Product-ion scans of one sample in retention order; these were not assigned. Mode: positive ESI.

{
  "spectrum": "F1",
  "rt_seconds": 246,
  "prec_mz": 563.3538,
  "mzs": [311.171,294.201,294.162,293.196,293.159,291.144,235.113,183.078,177.068,165.066,151.049,123.014,111.051,93.039],
  "intensities": [149,82,178,430,1000,79,257,671,99,190,148,562,123,157]
}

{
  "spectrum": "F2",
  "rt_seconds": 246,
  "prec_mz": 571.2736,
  "mzs": [305.159,304.146,303.145,302.131,301.129,293.192,215.000,191.158,189.144,137.107,135.091,109.073,95.055,81.037],
  "intensities": [808,187,1000,84,313,58,83,122,95,57,108,117,77,67]
}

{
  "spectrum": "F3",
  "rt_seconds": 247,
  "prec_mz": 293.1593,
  "mzs": [293.157,183.078,177.067,142.978,124.964,123.014,111.052,105.015,95.055,95.018,94.042,93.039,91.023,77.006],
  "intensities": [128,127,232,114,201,223,115,157,138,115,122,1000,650,180]
}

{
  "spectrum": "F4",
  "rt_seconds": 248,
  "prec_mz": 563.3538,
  "mzs": [311.172,295.173,294.163,293.159,291.141,235.113,224.038,183.079,177.067,165.066,151.049,123.015,111.052,93.040],
  "intensities": [135,114,214,1000,96,172,75,561,109,311,83,363,160,193]
}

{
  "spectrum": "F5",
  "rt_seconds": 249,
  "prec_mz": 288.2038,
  "mzs": [145.077,133.074,121.072,119.057,111.053,109.037,107.056,105.040,105.016,95.018,93.039,91.024,81.037,77.005],
  "intensities": [84,153,64,86,83,74,107,129,174,130,1000,527,175,193]
}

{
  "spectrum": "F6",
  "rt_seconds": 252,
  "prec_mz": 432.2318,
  "mzs": [432.231,430.211,296.100,250.093,242.038,241.038,240.033,224.038,196.040,195.028,194.024,171.006,168.008,167.011],
  "intensities": [285,15,23,22,21,135,1000,14,32,72,651,15,20,64]
}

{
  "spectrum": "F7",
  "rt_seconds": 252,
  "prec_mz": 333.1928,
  "mzs": [333.191,331.177,147.090,139.011,135.092,133.076,131.058,121.075,111.054,109.073,105.040,95.056,93.038,81.038],
  "intensities": [1000,238,164,137,158,207,129,204,135,188,159,133,183,207]
}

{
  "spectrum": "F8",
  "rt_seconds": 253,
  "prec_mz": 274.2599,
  "mzs": [274.259,257.251,256.248,230.231,212.219,107.059,106.057,102.062,88.044,85.071,70.031],
  "intensities": [1000,28,162,39,14,9,76,48,97,5,28]
}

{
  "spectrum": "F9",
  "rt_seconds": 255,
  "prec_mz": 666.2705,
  "mzs": [323.066,322.059,311.020,309.006,274.089,256.077,199.052,181.039,153.042,146.039,145.036,130.024,127.023,99.025],
  "intensities": [68,58,53,142,235,134,347,141,79,59,1000,143,51,174]
}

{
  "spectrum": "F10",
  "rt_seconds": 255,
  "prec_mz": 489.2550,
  "mzs": [281.063,268.030,266.050,265.039,264.036,246.024,222.022,221.045,220.042,218.026,176.049,174.033,130.024,86.029],
  "intensities": [997,281,149,151,1000,158,246,139,971,453,242,153,390,164]
}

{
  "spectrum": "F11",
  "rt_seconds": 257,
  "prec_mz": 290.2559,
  "mzs": [290.254,243.235,242.231,151.087,133.076,131.060,122.054,118.060,105.040,95.055,93.039,91.023,88.045,81.037],
  "intensities": [375,145,1000,53,75,46,56,65,56,51,115,144,192,47]
}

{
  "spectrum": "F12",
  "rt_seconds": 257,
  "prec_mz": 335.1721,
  "mzs": [335.172,333.191,333.153,303.148,277.165,271.193,247.148,157.080,135.094,125.070,109.038,107.057,95.054,93.039],
  "intensities": [1000,217,80,59,233,86,96,64,88,60,68,74,110,80]
}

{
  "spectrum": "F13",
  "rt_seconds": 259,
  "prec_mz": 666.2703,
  "mzs": [327.016,323.066,322.057,321.192,274.090,256.077,199.052,194.014,181.038,147.052,146.038,145.036,130.024,99.025],
  "intensities": [102,86,58,79,198,141,234,81,165,64,76,1000,170,139]
}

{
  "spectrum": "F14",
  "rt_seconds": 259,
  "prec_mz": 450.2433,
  "mzs": [448.272,447.264,258.046,240.033,225.041,224.037,212.037,198.022,184.039,180.044,178.029,170.022,135.092,124.011],
  "intensities": [67,228,123,265,110,1000,225,136,140,78,446,65,67,66]
}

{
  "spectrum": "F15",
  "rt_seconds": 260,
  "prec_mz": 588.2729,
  "mzs": [588.272,544.281,246.071,245.067,202.078,201.074,199.107,198.104,186.048,170.107,155.113,154.110,111.027,95.030],
  "intensities": [255,143,85,564,93,548,79,781,59,160,109,1000,71,282]
}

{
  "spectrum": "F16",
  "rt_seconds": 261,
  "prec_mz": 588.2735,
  "mzs": [588.273,544.283,277.202,246.072,245.067,202.078,201.073,199.107,198.104,170.107,155.113,154.110,111.027,95.030],
  "intensities": [153,98,147,75,459,82,530,77,689,154,79,1000,98,380]
}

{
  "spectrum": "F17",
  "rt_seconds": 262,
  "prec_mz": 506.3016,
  "mzs": [464.311,463.313,462.309,404.236,403.233,371.207,197.079,195.075,191.159,185.077,183.073,127.006,112.988,81.037],
  "intensities": [71,322,1000,76,263,57,68,80,42,203,54,327,68,73]
}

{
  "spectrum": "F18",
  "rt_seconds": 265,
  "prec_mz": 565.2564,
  "mzs": [414.220,370.228,224.036,223.025,222.022,180.044,179.034,178.028,177.016,176.013,152.014,137.107,95.055,81.038],
  "intensities": [23,50,56,132,1000,51,62,255,23,206,126,34,28,34]
}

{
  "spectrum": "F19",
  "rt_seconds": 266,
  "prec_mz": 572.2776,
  "mzs": [530.289,529.289,528.286,469.211,337.094,336.090,333.080,279.028,278.016,277.014,262.999,249.017,186.081,185.077],
  "intensities": [96,378,1000,128,126,598,65,46,67,441,46,115,51,342]
}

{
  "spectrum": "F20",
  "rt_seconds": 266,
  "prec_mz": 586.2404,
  "mzs": [414.221,240.033,224.036,223.025,222.022,191.159,180.043,179.032,178.028,176.013,151.015,150.031,137.107,95.054],
  "intensities": [55,35,67,121,1000,74,40,53,483,176,40,21,28,23]
}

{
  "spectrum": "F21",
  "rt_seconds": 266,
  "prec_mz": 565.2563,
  "mzs": [371.235,370.228,291.052,224.035,223.025,222.022,180.043,179.034,178.028,176.013,152.013,151.015,137.107,81.038],
  "intensities": [114,51,62,48,117,989,129,294,1000,210,124,71,49,55]
}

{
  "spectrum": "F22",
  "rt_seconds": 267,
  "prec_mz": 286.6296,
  "mzs": [279.029,277.013,249.018,230.078,186.085,185.077,147.093,135.091,127.006,125.998,109.073,107.057,95.054,93.039],
  "intensities": [431,336,219,132,550,1000,135,195,609,216,151,130,165,158]
}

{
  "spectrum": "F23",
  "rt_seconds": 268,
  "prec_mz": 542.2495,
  "mzs": [352.104,351.057,350.053,335.077,332.042,276.012,197.044,196.041,180.044,179.032,178.028,151.015,150.031,123.017],
  "intensities": [80,48,310,27,124,41,23,205,60,109,1000,63,97,25]
}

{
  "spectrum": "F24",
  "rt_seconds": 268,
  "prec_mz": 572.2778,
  "mzs": [530.289,529.290,528.286,469.211,393.160,381.034,337.095,336.091,281.063,277.014,249.018,191.159,185.077,175.035],
  "intensities": [98,360,1000,98,57,236,106,518,100,291,60,80,224,112]
}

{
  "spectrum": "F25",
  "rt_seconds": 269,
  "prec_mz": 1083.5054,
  "mzs": [564.234,544.257,543.253,542.249,388.240,370.230,352.061,351.057,350.054,332.043,196.041,180.045,179.032,178.029],
  "intensities": [91,42,212,691,36,70,28,142,1000,161,114,40,28,266]
}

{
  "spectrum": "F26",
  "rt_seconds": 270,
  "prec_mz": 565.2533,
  "mzs": [392.214,384.246,373.040,372.037,297.997,246.071,236.039,218.025,200.012,194.983,192.045,190.029,178.029,176.971],
  "intensities": [94,97,124,1000,103,289,328,314,351,863,607,98,136,108]
}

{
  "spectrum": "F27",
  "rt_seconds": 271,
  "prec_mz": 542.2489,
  "mzs": [351.056,350.053,333.046,332.042,276.013,197.043,196.041,180.043,179.032,178.028,152.013,151.015,150.031,123.017],
  "intensities": [36,211,14,90,37,19,191,56,111,1000,15,74,117,29]
}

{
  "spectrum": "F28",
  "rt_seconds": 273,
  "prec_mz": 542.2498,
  "mzs": [353.090,350.053,332.042,276.011,196.040,180.043,179.032,178.028,155.094,151.015,150.031,138.066,123.016,119.058],
  "intensities": [56,238,123,46,216,74,115,1000,85,67,103,59,42,114]
}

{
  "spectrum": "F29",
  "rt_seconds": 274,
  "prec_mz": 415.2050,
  "mzs": [191.159,180.992,135.092,135.055,133.039,129.028,121.074,120.062,119.058,117.041,109.073,107.057,95.055,91.023],
  "intensities": [92,47,26,147,25,21,27,114,1000,19,27,111,22,55]
}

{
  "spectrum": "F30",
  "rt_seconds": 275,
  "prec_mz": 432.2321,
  "mzs": [240.090,239.086,224.038,182.024,178.028,170.024,149.107,135.093,135.055,121.074,120.061,119.058,107.056,95.056],
  "intensities": [127,1000,240,98,89,73,71,76,333,69,96,519,149,107]
}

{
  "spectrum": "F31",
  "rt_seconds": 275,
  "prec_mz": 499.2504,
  "mzs": [312.061,294.048,268.054,224.037,205.078,195.055,191.158,188.049,159.069,149.108,146.036,137.108,135.091,109.073],
  "intensities": [239,168,111,104,177,113,189,1000,282,116,122,196,188,175]
}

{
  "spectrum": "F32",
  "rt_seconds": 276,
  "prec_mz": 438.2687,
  "mzs": [438.268,248.080,247.075,246.071,229.044,228.059,218.074,200.062,166.027,152.011,110.042,109.035,95.030,82.020],
  "intensities": [161,21,148,1000,39,56,47,46,83,26,265,127,55,21]
}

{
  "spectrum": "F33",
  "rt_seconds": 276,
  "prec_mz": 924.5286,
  "mzs": [483.264,482.260,446.244,440.277,439.272,438.269,421.243,302.138,248.080,247.075,246.071,229.044,110.043,109.034],
  "intensities": [33,71,18,49,293,1000,10,15,18,147,946,22,51,12]
}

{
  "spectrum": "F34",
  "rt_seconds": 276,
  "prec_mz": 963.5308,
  "mzs": [483.266,482.259,440.275,439.272,438.269,421.244,420.258,252.056,247.075,246.071,229.044,184.052,110.043,109.035],
  "intensities": [27,73,59,286,1000,20,15,49,132,949,22,27,68,16]
}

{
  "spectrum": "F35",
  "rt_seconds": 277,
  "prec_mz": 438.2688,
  "mzs": [438.268,247.075,246.071,229.040,228.059,218.076,200.064,166.028,110.043,109.072,109.034,95.055,95.031,81.037],
  "intensities": [144,146,1000,51,60,46,52,94,360,51,123,46,65,60]
}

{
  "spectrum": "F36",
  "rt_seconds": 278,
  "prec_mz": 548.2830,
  "mzs": [412.279,387.228,386.225,297.096,236.038,207.009,194.024,191.159,178.028,147.052,142.060,135.091,130.023,84.011],
  "intensities": [155,150,421,244,242,209,469,200,126,526,154,145,1000,138]
}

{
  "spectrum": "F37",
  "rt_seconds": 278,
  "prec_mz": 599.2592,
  "mzs": [413.281,412.278,346.045,338.268,337.263,220.079,214.089,212.037,210.068,191.159,170.095,164.059,154.987,130.024],
  "intensities": [128,1000,74,103,542,550,561,69,311,63,259,62,68,73]
}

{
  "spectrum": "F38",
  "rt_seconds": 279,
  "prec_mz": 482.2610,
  "mzs": [439.273,438.269,247.075,246.071,229.044,228.060,218.075,200.061,188.050,166.027,159.069,110.043,109.035,95.030],
  "intensities": [46,135,124,1000,49,72,50,46,195,78,131,285,126,64]
}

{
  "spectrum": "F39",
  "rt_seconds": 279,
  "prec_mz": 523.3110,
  "mzs": [523.311,521.295,350.259,338.267,337.263,337.225,197.025,191.159,184.052,135.091,123.090,109.073,95.055,81.038],
  "intensities": [399,54,49,220,1000,137,53,55,46,48,45,61,85,51]
}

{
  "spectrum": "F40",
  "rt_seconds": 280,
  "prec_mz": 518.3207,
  "mzs": [518.320,500.309,338.266,337.263,335.247,258.097,185.056,184.053,124.973,109.072,104.078,95.055,86.064,81.037],
  "intensities": [137,39,24,269,18,22,56,1000,57,17,235,19,52,15]
}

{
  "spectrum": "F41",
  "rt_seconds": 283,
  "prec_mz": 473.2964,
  "mzs": [436.207,412.275,284.062,262.037,261.036,246.024,245.012,244.007,220.079,220.043,178.028,154.027,128.044,84.049],
  "intensities": [101,83,130,91,454,91,131,1000,330,169,74,139,140,208]
}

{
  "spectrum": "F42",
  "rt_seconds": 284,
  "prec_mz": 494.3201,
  "mzs": [494.320,476.309,475.214,427.138,409.124,311.246,283.019,266.087,212.036,185.056,184.053,124.972,104.078,86.064],
  "intensities": [128,40,31,113,45,51,39,51,34,62,1000,67,251,63]
}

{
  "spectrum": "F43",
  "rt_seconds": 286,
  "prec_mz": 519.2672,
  "mzs": [472.328,337.263,278.017,208.043,198.020,193.040,191.159,184.053,130.023,126.076,123.089,109.072,99.061,81.038],
  "intensities": [104,257,138,97,127,91,169,1000,85,143,77,107,93,77]
}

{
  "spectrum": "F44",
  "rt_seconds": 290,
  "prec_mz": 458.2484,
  "mzs": [458.248,322.117,268.065,267.054,266.051,248.039,221.045,220.042,202.031,193.030,177.033,175.017,95.055,81.038],
  "intensities": [67,39,80,146,1000,48,108,913,40,60,32,56,39,50]
}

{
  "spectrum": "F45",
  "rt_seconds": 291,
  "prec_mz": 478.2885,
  "mzs": [338.266,337.263,308.284,307.272,306.267,263.223,246.071,191.158,154.987,133.076,123.090,109.073,95.055,81.037],
  "intensities": [238,1000,44,43,181,55,45,76,53,53,44,64,70,67]
}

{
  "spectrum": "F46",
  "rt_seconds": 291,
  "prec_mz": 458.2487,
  "mzs": [458.249,324.096,322.117,268.066,267.055,266.051,248.040,221.045,220.042,193.029,177.033,175.016,95.055,81.037],
  "intensities": [68,46,39,96,154,1000,49,120,923,60,44,53,53,80]
}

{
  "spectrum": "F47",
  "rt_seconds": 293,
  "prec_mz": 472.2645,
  "mzs": [472.264,454.254,318.122,281.071,280.068,264.072,263.059,262.056,235.063,234.059,218.063,216.047,95.055,81.037],
  "intensities": [264,60,53,156,1000,69,49,297,53,396,48,123,48,66]
}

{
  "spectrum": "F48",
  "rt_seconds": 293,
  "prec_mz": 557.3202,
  "mzs": [282.066,281.063,265.039,264.035,246.024,237.070,236.039,221.046,220.042,218.027,176.049,174.033,130.024,86.028],
  "intensities": [152,1000,122,832,130,77,75,85,617,197,217,80,206,87]
}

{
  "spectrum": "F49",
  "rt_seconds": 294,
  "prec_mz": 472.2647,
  "mzs": [472.265,470.285,281.071,280.068,279.091,278.088,264.072,262.056,262.020,250.092,244.008,234.059,216.047,81.037],
  "intensities": [253,136,160,995,153,1000,61,260,77,64,115,459,110,82]
}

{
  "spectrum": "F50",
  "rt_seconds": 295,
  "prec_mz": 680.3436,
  "mzs": [453.112,437.117,435.101,409.122,407.105,391.109,261.061,236.039,221.026,205.030,191.159,177.033,137.107,135.091],
  "intensities": [560,574,624,785,652,703,747,583,512,596,1000,568,733,745]
}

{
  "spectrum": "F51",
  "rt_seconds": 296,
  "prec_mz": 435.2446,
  "mzs": [338.266,337.263,263.222,245.210,172.999,154.987,147.092,133.075,123.090,121.074,109.073,98.954,95.055,81.037],
  "intensities": [259,1000,122,58,60,134,53,55,55,53,93,160,128,82]
}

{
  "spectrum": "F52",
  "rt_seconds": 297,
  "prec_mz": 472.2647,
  "mzs": [472.265,470.285,282.969,281.071,280.068,279.093,278.089,264.071,262.056,250.092,234.060,216.048,95.056,81.038],
  "intensities": [91,135,26,59,337,172,1000,27,87,57,155,25,27,31]
}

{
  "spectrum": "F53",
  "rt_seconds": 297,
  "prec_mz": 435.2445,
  "mzs": [338.267,337.263,263.222,245.210,172.999,161.109,154.987,147.092,133.075,123.090,109.072,98.954,95.055,81.037],
  "intensities": [243,1000,131,64,74,52,140,52,59,60,117,199,153,94]
}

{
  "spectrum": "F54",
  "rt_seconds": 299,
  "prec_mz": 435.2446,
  "mzs": [338.267,337.263,263.222,245.210,172.999,154.987,147.093,133.075,123.090,121.074,109.072,98.954,95.055,81.038],
  "intensities": [222,1000,156,84,89,248,60,74,70,73,130,276,191,112]
}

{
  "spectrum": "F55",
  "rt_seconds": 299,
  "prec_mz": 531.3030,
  "mzs": [339.108,339.072,295.116,277.104,218.064,187.058,186.055,154.026,144.041,143.064,142.061,141.077,100.046,82.033],
  "intensities": [105,44,41,83,44,53,455,44,139,102,1000,51,274,46]
}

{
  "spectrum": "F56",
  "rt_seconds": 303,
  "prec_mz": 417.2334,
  "mzs": [223.062,222.058,205.029,154.986,124.013,123.028,121.074,119.058,118.059,105.041,98.954,95.055,81.037,72.046],
  "intensities": [304,1000,191,291,229,129,135,127,152,190,140,182,147,132]
}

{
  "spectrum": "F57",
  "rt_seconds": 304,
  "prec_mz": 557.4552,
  "mzs": [557.455,539.444,401.333,317.237,303.219,279.219,189.143,175.127,161.110,133.076,119.058,109.073,95.055,81.038],
  "intensities": [1000,90,75,79,71,68,78,122,85,76,98,70,107,71]
}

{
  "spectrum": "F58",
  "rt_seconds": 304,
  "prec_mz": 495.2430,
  "mzs": [452.254,451.252,351.184,306.085,303.048,260.057,259.054,246.044,242.026,236.038,231.057,192.045,190.029,123.027],
  "intensities": [65,237,17,41,24,129,1000,32,16,50,16,45,31,20]
}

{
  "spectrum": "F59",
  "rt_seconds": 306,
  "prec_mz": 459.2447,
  "mzs": [268.063,267.048,266.051,264.081,250.018,223.053,221.043,220.042,206.026,193.030,178.029,165.014,164.011,81.037],
  "intensities": [89,460,1000,299,100,293,147,831,223,77,97,74,812,84]
}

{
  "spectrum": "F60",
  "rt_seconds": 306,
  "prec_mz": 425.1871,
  "mzs": [410.262,394.165,393.159,237.079,236.075,235.064,234.060,219.048,218.063,207.048,200.960,191.050,190.066,81.038],
  "intensities": [49,69,229,64,1000,47,38,34,290,42,223,76,40,39]
}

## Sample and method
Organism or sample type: Chroogomphus tometosus
Mass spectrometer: impact HD
Study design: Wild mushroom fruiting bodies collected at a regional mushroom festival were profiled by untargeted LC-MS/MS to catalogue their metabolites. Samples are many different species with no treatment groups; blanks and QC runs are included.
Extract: methanol
Material: mushroom fruiting body tissue
Setting: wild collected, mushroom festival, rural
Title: Mount Pisgah Mushrooms 2019 Samples
Repository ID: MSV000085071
